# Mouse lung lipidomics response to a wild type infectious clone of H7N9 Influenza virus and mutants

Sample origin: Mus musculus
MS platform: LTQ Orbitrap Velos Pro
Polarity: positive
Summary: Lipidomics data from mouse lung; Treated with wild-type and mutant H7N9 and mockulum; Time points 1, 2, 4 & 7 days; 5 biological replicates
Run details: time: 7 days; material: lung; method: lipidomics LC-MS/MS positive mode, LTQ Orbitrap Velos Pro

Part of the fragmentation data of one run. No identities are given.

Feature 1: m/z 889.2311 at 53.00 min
283.0947/10; 355.0982/11; 429.0948/22; 503.1490/8; 703.8649/13; 704.5961/13; 806.7024/80; 807.7020/100; 828.7649/9; 829.5630/31; 830.6476/17; 831.7285/8; 870.6705/31; 871.6874/49

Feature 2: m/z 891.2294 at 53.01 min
355.1273/16; 609.3112/17; 705.7899/18; 706.6444/40; 758.5157/17; 806.7286/54; 814.7134/21; 830.6860/21; 831.6781/96; 832.6505/68; 835.3857/29; 872.7871/93; 873.7158/100; 874.9923/21

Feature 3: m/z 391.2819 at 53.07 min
71.0925/13; 113.0935/35; 148.9676/100; 166.9857/21; 233.0816/2; 261.1115/19; 279.1007/100; 279.9866/2; 373.3698/6

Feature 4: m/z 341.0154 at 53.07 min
91.0575/1; 310.9691/1; 324.9872/21; 326.9658/1; 341.0182/100

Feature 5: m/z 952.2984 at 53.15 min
267.0399/15; 281.0648/12; 326.9318/4; 340.9839/20; 355.1104/55; 371.1714/22; 429.0564/100; 429.9096/4; 445.1652/25; 503.2014/16; 519.3287/13; 651.2109/6; 872.9397/5; 889.2283/35

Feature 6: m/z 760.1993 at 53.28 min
184.0327/100; 185.0038/18; 186.0637/2; 267.0071/2; 355.0633/16; 371.0966/19; 429.1075/3

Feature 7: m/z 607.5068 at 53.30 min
213.1561/2; 227.1560/3; 261.2962/4; 277.2348/4; 279.2310/100; 280.0055/4; 293.2061/3; 309.2542/5; 311.2718/2; 495.4314/3; 551.4682/33; 571.5667/3; 589.5923/12; 590.5293/8

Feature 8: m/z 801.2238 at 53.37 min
184.0267/100; 382.1995/17; 388.2461/17; 414.3027/35; 617.5972/10; 659.6199/56; 660.5834/31; 678.5199/14; 741.6118/44; 742.6304/22; 757.5590/49; 758.5398/27; 782.6260/81; 783.6550/40

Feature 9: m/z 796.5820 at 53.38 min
184.0029/100; 611.6459/2; 653.6318/2; 654.6383/3; 655.5951/16; 737.5088/11; 753.5778/4; 764.6193/3; 778.6257/6

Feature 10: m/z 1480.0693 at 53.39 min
720.7113/41; 721.6257/96; 722.7241/51; 732.6863/14; 733.7000/33; 734.7135/46; 746.6797/22; 747.7066/38; 748.7217/26; 758.6658/68; 759.6925/100; 760.7578/50; 772.7959/13; 773.7537/27

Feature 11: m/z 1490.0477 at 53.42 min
706.6481/23; 720.6367/4; 732.5670/89; 746.6107/11; 758.5898/100; 759.6884/3; 772.6703/16; 784.6700/28; 785.6810/5; 798.6508/4; 843.7957/3; 915.8967/5; 941.6797/7; 1431.0192/6

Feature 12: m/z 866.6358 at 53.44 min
184.0155/6; 502.3955/6; 504.4613/3; 627.6622/4; 680.7126/4; 681.6420/100; 682.5714/3; 683.6245/3; 725.6511/9; 785.8834/3; 806.6824/16; 807.5975/15; 808.7328/10; 848.5990/33

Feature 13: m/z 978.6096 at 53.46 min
378.1888/23; 628.7257/31; 651.7595/23; 654.5448/25; 655.6891/24; 712.3907/35; 773.2565/34; 784.6831/35; 897.9913/24; 900.7892/53; 918.7343/79; 934.8258/38; 960.7693/100; 961.6732/93

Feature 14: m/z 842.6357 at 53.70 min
184.1367/7; 354.4255/2; 655.6571/11; 656.6609/11; 657.6118/100; 658.3074/2; 659.5765/6; 701.5803/57; 744.7675/2; 782.6488/7; 783.5787/60; 784.6003/42; 824.8008/10

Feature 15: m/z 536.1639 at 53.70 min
147.0656/5; 149.0449/61; 167.0554/13; 221.0843/13; 223.0636/11; 225.0430/5; 239.0950/6; 281.0513/82; 299.0619/100; 326.9659/8; 341.0181/11; 344.9765/27; 359.0288/15; 415.0370/39

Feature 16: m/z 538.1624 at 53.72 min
149.0448/99; 151.0415/30; 167.0552/20; 281.0512/74; 282.0515/33; 283.0482/81; 299.0617/89; 300.0623/44; 301.0589/100; 343.0152/16; 344.9759/16; 346.9741/38; 361.0262/21; 417.0348/72

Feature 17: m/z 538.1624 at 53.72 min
281.0816/10; 282.0858/5; 283.0718/14; 504.1825/3; 505.1641/40; 520.3323/10; 521.1447/100; 521.7875/5

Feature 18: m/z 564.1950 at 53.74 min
184.0434/17; 251.2729/15; 252.2927/11; 281.2091/12; 298.3398/11; 342.0248/13; 423.4067/25; 445.1334/30; 474.9513/18; 476.0820/14; 519.2272/50; 545.5168/38; 546.5352/100; 547.5424/28

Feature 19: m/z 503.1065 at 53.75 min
147.0655/10; 149.0449/100; 167.0553/21; 221.0841/22; 225.0415/2; 239.0947/9; 264.2686/5; 281.0512/58; 299.0618/78; 326.9659/16; 341.0178/15; 344.9761/49; 359.0285/20; 415.0369/37

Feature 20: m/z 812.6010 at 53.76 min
184.0291/100; 185.0278/25; 186.0151/7; 627.5967/79; 671.5651/4; 753.6210/10; 769.5564/3; 794.7561/3

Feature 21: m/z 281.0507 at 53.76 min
248.9879/1; 265.0196/20; 266.9989/6; 281.0511/100

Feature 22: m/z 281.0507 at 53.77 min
123.0659/12; 139.0245/7; 149.0708/10; 164.9937/10; 193.1638/12; 195.2448/12; 223.1120/25; 235.2678/9; 237.1837/9; 245.2975/35; 246.2395/10; 249.2042/7; 263.2399/100; 264.8552/12

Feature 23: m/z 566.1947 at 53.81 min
177.0746/14; 184.1671/57; 311.2363/100; 362.1951/12; 371.1434/9; 402.9445/9; 431.2140/16; 447.1647/17; 478.0355/14; 506.6568/24; 521.2115/86; 522.0613/11; 548.4232/17; 549.4259/26

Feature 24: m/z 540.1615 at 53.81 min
149.0449/69; 151.0416/49; 281.0508/24; 283.0485/77; 284.0487/23; 285.0455/33; 299.0617/25; 300.0624/26; 301.0590/100; 302.0590/31; 303.0568/46; 346.9743/22; 417.0347/22; 419.0325/65

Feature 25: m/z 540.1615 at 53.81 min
281.0223/3; 282.0053/3; 283.0164/11; 284.0241/5; 285.0213/6; 506.1764/3; 507.1340/37; 522.2884/5; 523.1255/100

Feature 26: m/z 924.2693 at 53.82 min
355.0984/18; 429.1884/40; 445.1418/22; 478.3562/21; 503.1806/16; 506.5356/13; 536.3276/12; 600.6782/15; 864.6071/34; 865.7273/19; 888.4404/23; 889.3721/100; 906.1073/32; 906.9547/34

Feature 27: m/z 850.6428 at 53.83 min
184.0580/79; 478.3838/32; 534.4119/15; 651.7791/13; 665.7271/28; 667.6982/10; 709.6189/10; 732.7031/9; 768.6550/21; 790.7264/22; 791.5793/62; 792.6348/14; 814.9602/12; 832.7135/100

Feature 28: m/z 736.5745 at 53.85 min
184.0418/100; 185.0140/32; 186.0066/12

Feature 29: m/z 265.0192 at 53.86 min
81.0675/11; 83.1075/3; 97.0917/5; 145.1061/6; 151.1917/10; 163.0786/6; 201.1533/7; 205.0598/12; 221.1616/9; 230.1117/4; 237.2719/7; 247.2972/100; 248.2665/5; 255.0385/9

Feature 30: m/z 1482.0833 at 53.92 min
716.5881/10; 734.6042/62; 735.6077/87; 736.6084/49; 746.5770/46; 747.5865/100; 748.6357/75; 749.7460/16; 750.7480/12; 761.6592/12; 766.7513/9; 918.7073/8; 930.8115/7; 1423.1942/14

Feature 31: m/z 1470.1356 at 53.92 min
734.7075/59; 735.6799/100; 736.6434/55; 748.6426/9; 749.6733/13; 750.6617/10; 917.7729/3; 918.7477/6; 919.6958/5; 1411.2081/5

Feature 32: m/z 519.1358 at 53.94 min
147.0655/6; 149.0447/65; 167.0552/13; 221.0835/14; 223.0632/7; 225.0425/6; 239.0946/7; 281.0509/79; 299.0615/100; 326.9651/11; 341.0184/10; 344.9757/35; 359.0277/12; 415.0373/18

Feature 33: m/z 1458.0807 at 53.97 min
692.6925/100; 706.6748/16; 721.6315/27; 722.6284/26; 723.6108/17; 724.6107/11; 734.6858/9; 735.6877/18; 736.6691/20; 738.0217/18; 738.8250/8; 766.5303/36; 768.6755/11; 780.8757/18

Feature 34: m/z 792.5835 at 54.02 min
184.0502/100; 651.6086/38; 732.5737/7; 733.6063/4; 734.6554/14

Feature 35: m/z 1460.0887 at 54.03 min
692.6190/76; 693.6810/19; 695.0210/7; 706.7699/38; 716.5355/14; 718.7408/27; 734.6394/30; 742.5862/14; 744.7291/12; 768.7163/100; 875.7194/20; 950.3730/7; 951.8749/25; 1401.2830/14

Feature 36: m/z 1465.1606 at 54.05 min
713.6683/2; 731.6735/57; 734.6379/73; 745.6787/3; 748.6582/9; 917.6510/100; 918.3572/3

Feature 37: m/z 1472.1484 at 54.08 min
124.9996/5; 184.0729/100; 185.0766/22; 186.0773/11

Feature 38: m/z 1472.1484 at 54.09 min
734.6174/28; 735.6240/75; 736.6550/100; 737.6276/72; 738.6116/25; 748.6812/4; 749.6261/10; 750.6418/15; 751.6498/13; 752.6915/5; 919.7029/5; 920.7792/6; 921.7585/3; 1413.1997/8

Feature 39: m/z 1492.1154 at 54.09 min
574.5089/2; 698.6426/4; 734.6288/82; 735.6361/2; 748.6538/13; 749.6624/2; 756.6313/10; 757.6389/21; 758.6476/100; 772.6660/14; 917.6135/4; 941.6581/8; 1433.1680/6

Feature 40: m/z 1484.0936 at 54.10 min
716.7017/16; 718.6603/26; 734.6390/82; 735.8094/21; 736.7670/20; 737.7603/11; 747.6085/12; 748.7047/45; 749.6099/62; 750.6174/100; 764.6150/10; 766.6556/22; 768.6917/30; 933.4766/10

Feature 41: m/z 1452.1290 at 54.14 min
717.8467/4; 718.6708/100; 719.6398/96; 732.6871/10; 733.7100/11; 734.6793/62; 735.6472/55; 748.6534/14; 749.6790/12; 901.7839/3; 902.7372/5; 917.7220/12; 918.6815/12; 1394.2471/9

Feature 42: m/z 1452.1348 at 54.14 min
717.7589/3; 718.6641/100; 732.6735/10; 734.6285/65; 735.6443/3; 748.6561/14; 901.7444/4; 917.6738/10; 1393.3331/5

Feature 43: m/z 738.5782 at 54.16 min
124.9997/4; 184.0731/100; 185.0768/44; 186.0775/50; 187.0809/12

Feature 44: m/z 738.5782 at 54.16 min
184.0224/100; 185.0282/50; 186.0539/54; 187.0513/13; 187.9971/3; 679.5475/3

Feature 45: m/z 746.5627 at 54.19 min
184.0376/100; 185.0386/5; 386.2351/4; 481.3632/2; 605.5299/11; 623.5316/4; 687.5687/2; 703.5271/60

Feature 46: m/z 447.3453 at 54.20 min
85.1088/18; 99.0808/16; 141.0959/73; 148.9424/6; 288.0550/4; 289.1016/100; 307.1612/30; 431.0308/10

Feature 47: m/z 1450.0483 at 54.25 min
716.6157/83; 717.5417/4; 718.7246/5; 719.6182/4; 730.7644/9; 731.8488/3; 732.7332/4; 733.5453/3; 734.5924/100; 748.6732/14; 901.8396/3; 902.6359/3; 917.7202/6; 1391.2213/4

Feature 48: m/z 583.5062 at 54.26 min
203.1628/7; 261.3037/5; 267.1812/6; 269.2944/22; 277.2755/4; 279.2692/100; 281.2534/5; 285.3254/13; 287.2897/4; 297.3051/4; 491.5799/15; 509.5927/11; 547.6301/7; 565.5381/27

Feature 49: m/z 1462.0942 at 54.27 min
693.6332/13; 718.6759/29; 727.6980/17; 728.6946/40; 731.6047/100; 734.7867/17; 744.7180/30; 756.7600/15; 758.8259/26; 913.9834/25; 914.8229/94; 1115.5570/22; 1278.1593/20; 1462.0874/13

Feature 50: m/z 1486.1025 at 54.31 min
718.6201/83; 732.8378/11; 734.6621/13; 735.5902/30; 736.6411/9; 749.9542/7; 750.6746/9; 751.7196/28; 752.6792/8; 768.6725/100; 782.6420/15; 794.8038/7; 859.6556/8; 1118.7550/7

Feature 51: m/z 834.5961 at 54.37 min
184.0164/100; 267.8842/2; 506.3308/3; 560.2662/4; 649.5820/6; 650.6152/7; 651.6038/4; 773.6270/8; 774.5760/57; 775.5912/23; 816.5597/6

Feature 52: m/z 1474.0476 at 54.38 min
706.6482/45; 731.8066/17; 734.9359/23; 736.7146/97; 737.7196/100; 738.7323/70; 739.7329/45; 740.6639/45; 741.6517/26; 744.6794/54; 758.7324/19; 768.5928/24; 769.7704/29; 927.8403/33

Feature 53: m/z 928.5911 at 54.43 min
302.0925/17; 321.3324/17; 554.4313/17; 658.6246/21; 731.8682/19; 745.6665/94; 804.7522/23; 826.6829/17; 868.6483/41; 869.7532/76; 884.5123/24; 892.7794/26; 910.7885/100; 911.8612/63

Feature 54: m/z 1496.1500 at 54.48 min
734.6316/57; 735.6411/89; 736.6014/50; 748.6433/9; 749.6388/14; 750.6858/9; 760.6249/63; 761.6494/100; 762.6338/65; 774.6611/11; 775.6683/12; 776.6520/9; 944.6588/8; 1437.2650/11

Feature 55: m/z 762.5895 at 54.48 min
184.0030/100; 184.9967/24; 186.0112/11; 378.2925/4; 703.6010/2; 719.5371/3

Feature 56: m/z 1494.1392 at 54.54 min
734.6084/95; 735.5485/3; 748.6177/14; 760.6211/100; 774.6101/14; 917.6603/5; 943.7373/5; 1435.1382/6

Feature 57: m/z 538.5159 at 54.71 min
149.0448/40; 150.0441/9; 151.0413/8; 184.0730/100; 223.0652/8; 264.2682/25; 281.0516/24; 282.0512/11; 283.0475/31; 299.0609/28; 300.0630/20; 301.0583/40; 346.9732/14; 417.0363/28

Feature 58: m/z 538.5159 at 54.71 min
184.0087/15; 280.9734/8; 282.2360/3; 283.1487/9; 505.1172/26; 506.1468/3; 520.9873/100; 522.1065/18; 538.5104/2

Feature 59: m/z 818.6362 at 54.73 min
183.9796/61; 184.8013/2; 633.6179/4; 634.5826/3; 677.6243/53; 757.6899/8; 758.5900/100; 759.5790/55; 760.6185/34; 800.6537/4

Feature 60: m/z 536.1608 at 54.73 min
147.0655/6; 149.0447/75; 167.0551/15; 221.0840/13; 223.0632/8; 225.0426/11; 239.0946/7; 281.0510/86; 299.0615/100; 326.9653/11; 341.0175/9; 344.9759/37; 359.0281/12; 415.0365/15

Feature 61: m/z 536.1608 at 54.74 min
281.0053/24; 503.1094/37; 519.0978/100; 520.0328/2

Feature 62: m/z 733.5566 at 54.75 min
183.9908/100; 185.0822/12; 266.3206/9; 267.2133/5; 292.2653/18; 293.2924/15; 295.2353/4; 353.2984/3; 446.3916/3; 494.4553/3; 552.8202/3; 579.6007/5; 690.6455/4; 715.6855/4

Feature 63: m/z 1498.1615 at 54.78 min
124.9995/5; 184.0730/100; 185.0766/21; 186.0774/11; 1297.9692/4

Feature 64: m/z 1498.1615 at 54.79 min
734.7010/29; 735.6603/80; 736.6617/97; 737.6636/72; 738.6722/20; 760.7053/21; 761.6621/76; 762.6818/100; 763.6638/90; 764.6434/32; 775.6465/12; 776.7594/13; 777.7016/15; 1439.3347/18

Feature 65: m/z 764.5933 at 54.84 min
124.9996/4; 184.0730/100; 185.0766/37; 186.0774/41; 187.0807/9

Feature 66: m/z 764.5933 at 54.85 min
183.9622/100; 184.9754/49; 186.0114/47; 187.0193/10; 623.5033/11; 705.6375/6; 721.5316/3; 746.5830/6

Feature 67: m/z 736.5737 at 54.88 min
124.9997/3; 184.0731/100; 185.0768/25; 186.0774/11

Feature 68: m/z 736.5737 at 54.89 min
183.9707/100; 184.9958/31; 186.0280/12

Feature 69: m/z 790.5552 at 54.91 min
183.9966/14; 605.6166/100; 606.3417/4; 607.5375/2; 649.5718/67; 667.5648/2; 730.5074/5; 731.5558/39; 747.5403/27; 772.6119/6

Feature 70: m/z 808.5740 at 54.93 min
184.0014/100; 184.9834/3; 623.5054/6; 624.5940/3; 667.5637/15; 747.5524/3; 748.5425/16; 749.5413/12; 750.5641/4; 789.6575/4; 790.6075/15

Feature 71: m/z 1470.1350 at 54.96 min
734.6610/60; 735.6458/100; 736.6335/57; 748.6519/9; 749.6714/15; 750.7523/9; 917.8506/2; 918.7168/6; 919.8342/3; 1411.1991/5

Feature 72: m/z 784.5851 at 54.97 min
184.0341/63; 185.0264/3; 599.5776/3; 600.5579/14; 601.5691/8; 723.6067/10; 724.5657/100; 725.5240/52; 726.2389/3; 766.6732/3

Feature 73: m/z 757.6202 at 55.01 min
184.0380/94; 573.5979/2; 574.5646/13; 616.6371/3; 633.6142/3; 697.5498/16; 698.5502/100; 739.6573/15

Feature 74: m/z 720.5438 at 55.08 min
184.0392/17; 551.5598/36; 577.6045/10; 578.6176/14; 579.5991/100; 580.4769/5

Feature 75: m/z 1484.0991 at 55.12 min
566.5413/18; 650.3912/18; 692.5803/32; 722.6412/25; 734.6521/64; 735.7367/54; 748.7217/40; 749.5917/100; 750.8140/85; 760.6140/34; 805.6229/18; 834.5712/25; 1425.2334/21; 1465.9200/24

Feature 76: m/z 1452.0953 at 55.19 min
692.6211/52; 703.4479/5; 706.6195/6; 708.7274/10; 718.5991/100; 732.6586/20; 734.6371/73; 748.7219/8; 760.6128/45; 774.6889/7; 875.7219/8; 917.8401/6; 1393.2957/13; 1434.0740/9

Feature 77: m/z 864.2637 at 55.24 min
267.0415/5; 281.0748/12; 341.0611/8; 355.0983/98; 371.1135/18; 429.1655/24; 445.1706/26; 503.1230/29; 519.1930/11; 577.0981/19; 799.1722/3; 813.4081/3; 815.1564/100; 829.3066/27

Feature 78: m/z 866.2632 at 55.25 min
281.1774/11; 355.0833/58; 356.0861/27; 357.0888/48; 429.0891/10; 430.1049/12; 431.1373/12; 447.1017/15; 503.1740/10; 505.1698/18; 579.1298/12; 816.6420/25; 817.2737/100; 831.2949/33

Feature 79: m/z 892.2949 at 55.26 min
266.9778/10; 281.0074/19; 340.9744/10; 355.0471/100; 371.0680/22; 429.0680/27; 445.1801/26; 503.0742/30; 519.1040/8; 577.0450/14; 707.7216/2; 799.0040/2; 815.1089/51; 829.2595/19

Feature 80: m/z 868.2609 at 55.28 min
355.1258/17; 356.0849/17; 357.0746/46; 358.0480/20; 359.2228/14; 431.1772/14; 447.2073/12; 449.1852/9; 504.2511/8; 505.1852/11; 507.1901/11; 818.5439/27; 819.2665/100; 833.2771/34

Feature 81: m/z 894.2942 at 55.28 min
341.1645/17; 355.1233/86; 356.1401/43; 357.1136/47; 371.1488/14; 429.2995/22; 430.2393/17; 431.1248/14; 446.2119/19; 504.2173/15; 505.1534/24; 579.1919/26; 817.3473/100; 831.3683/40

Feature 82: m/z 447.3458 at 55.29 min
85.1024/18; 99.1048/15; 141.0803/68; 148.9749/6; 289.0778/100; 307.1751/31; 431.1258/21

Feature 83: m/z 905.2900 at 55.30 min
297.1267/39; 565.1669/67; 635.6049/81; 638.2736/48; 721.5597/73; 748.6434/44; 763.7280/43; 775.6453/42; 825.0850/38; 844.7196/42; 845.7274/71; 860.6364/100; 886.8364/54; 887.9363/83

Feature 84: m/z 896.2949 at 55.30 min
283.0318/19; 355.0745/39; 356.0775/44; 357.0359/82; 358.0658/36; 359.0627/24; 373.0740/16; 431.0896/24; 432.1582/14; 447.1219/15; 507.2022/16; 818.1277/17; 819.2001/100; 833.4236/34

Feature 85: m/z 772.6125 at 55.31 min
184.0375/100; 185.0261/22; 185.9958/7; 631.6044/4; 674.5979/4; 713.5537/9; 729.5701/20

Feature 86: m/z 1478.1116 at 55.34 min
718.6223/20; 734.6340/60; 744.6230/100; 748.6531/15; 758.7377/15; 760.6550/12; 819.8466/2; 858.6547/2; 917.8336/9; 927.7650/4; 943.8275/5; 1419.2849/4

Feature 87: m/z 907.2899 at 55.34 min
341.1127/18; 429.1457/67; 430.2271/32; 639.7551/23; 727.1484/18; 760.4346/34; 774.5748/22; 776.6213/31; 806.8292/32; 825.9080/20; 829.6683/23; 847.5669/38; 889.7443/100; 890.6122/18

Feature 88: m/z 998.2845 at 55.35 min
281.0579/15; 341.0427/10; 355.1660/19; 356.2718/12; 371.1518/7; 372.1146/10; 429.0726/24; 430.1044/28; 446.2246/8; 503.2567/23; 504.1403/13; 520.1615/6; 963.6426/18; 964.3907/100

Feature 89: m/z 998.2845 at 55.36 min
267.0416/5; 280.9826/23; 325.0793/3; 341.0192/11; 355.0598/35; 371.1495/14; 429.0631/47; 445.1791/11; 503.1093/42; 519.2567/3; 725.1470/6; 947.4532/2; 961.7408/10; 963.2198/100

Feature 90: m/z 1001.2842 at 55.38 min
281.1210/11; 342.0573/4; 356.0743/6; 371.2021/4; 430.1302/22; 431.1635/8; 432.1357/9; 446.9943/4; 504.2351/10; 505.1348/14; 506.2589/8; 965.1619/10; 966.2258/100; 966.8297/8

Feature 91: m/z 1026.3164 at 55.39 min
250.9682/5; 267.0222/9; 281.0103/49; 324.9944/5; 340.9852/33; 355.0521/62; 371.0626/37; 429.0715/100; 445.1560/38; 503.1317/100; 519.2008/9; 651.2316/4; 962.7567/20; 963.3853/48
